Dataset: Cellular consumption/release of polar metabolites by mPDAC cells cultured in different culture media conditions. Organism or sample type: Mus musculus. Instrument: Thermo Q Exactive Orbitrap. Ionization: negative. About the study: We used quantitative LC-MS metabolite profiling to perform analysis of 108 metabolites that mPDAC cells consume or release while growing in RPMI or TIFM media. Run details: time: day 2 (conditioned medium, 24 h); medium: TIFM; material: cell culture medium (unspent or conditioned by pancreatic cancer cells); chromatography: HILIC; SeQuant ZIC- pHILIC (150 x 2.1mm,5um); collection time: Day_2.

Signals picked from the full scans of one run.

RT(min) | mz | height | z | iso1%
10.56 | 311.142 | 3.1e4 | - | -
10.56 | 469.740 | 2.7e4 | - | -
10.56 | 85.189 | 2.4e4 | - | -
10.58 | 115.005 | 2.4e5 | - | -
10.58 | 132.026 | 2.1e5 | - | -
10.58 | 71.014 | 4.6e4 | - | -
10.58 | 192.025 | 4.1e4 | - | -
10.58 | 77.970 | 3.3e4 | - | -
10.58 | 111.010 | 3.0e4 | - | -
10.58 | 85.197 | 2.9e4 | - | -
10.58 | 662.388 | 2.7e4 | - | -
10.58 | 283.042 | 2.2e4 | - | -
10.60 | 134.036 | 2.5e5 | - | -
10.60 | 166.083 | 1.9e5 | - | -
10.60 | 114.020 | 1.1e5 | - | -
10.60 | 436.059 | 6.0e4 | - | -
10.60 | 209.061 | 4.9e4 | - | -
10.60 | 222.064 | 3.5e4 | - | -
10.60 | 256.238 | 3.4e4 | - | -
10.60 | 127.062 | 3.0e4 | - | -
10.60 | 85.207 | 3.0e4 | - | -
10.60 | 143.072 | 2.4e4 | - | -
10.62 | 132.042 | 8.0e4 | - | -
10.62 | 179.031 | 6.8e4 | - | -
10.62 | 140.244 | 5.0e4 | - | -
10.62 | 450.099 | 4.8e4 | - | -
10.62 | 142.052 | 4.6e4 | - | -
10.62 | 865.173 | 4.1e4 | - | -
10.62 | 144.137 | 2.9e4 | - | -
10.62 | 250.853 | 2.1e4 | - | -
10.64 | 295.079 | 2.2e5 | - | -
10.64 | 269.083 | 1.8e5 | - | -
10.64 | 136.038 | 1.6e5 | - | -
10.64 | 118.034 | 1.6e5 | - | -
10.64 | 273.097 | 1.5e5 | - | -
10.64 | 265.070 | 8.2e4 | - | -
10.64 | 159.529 | 3.3e4 | - | -
10.64 | 88.764 | 2.3e4 | - | -
10.64 | 225.038 | 2.1e4 | - | -
10.64 | 108.137 | 2.1e4 | - | -
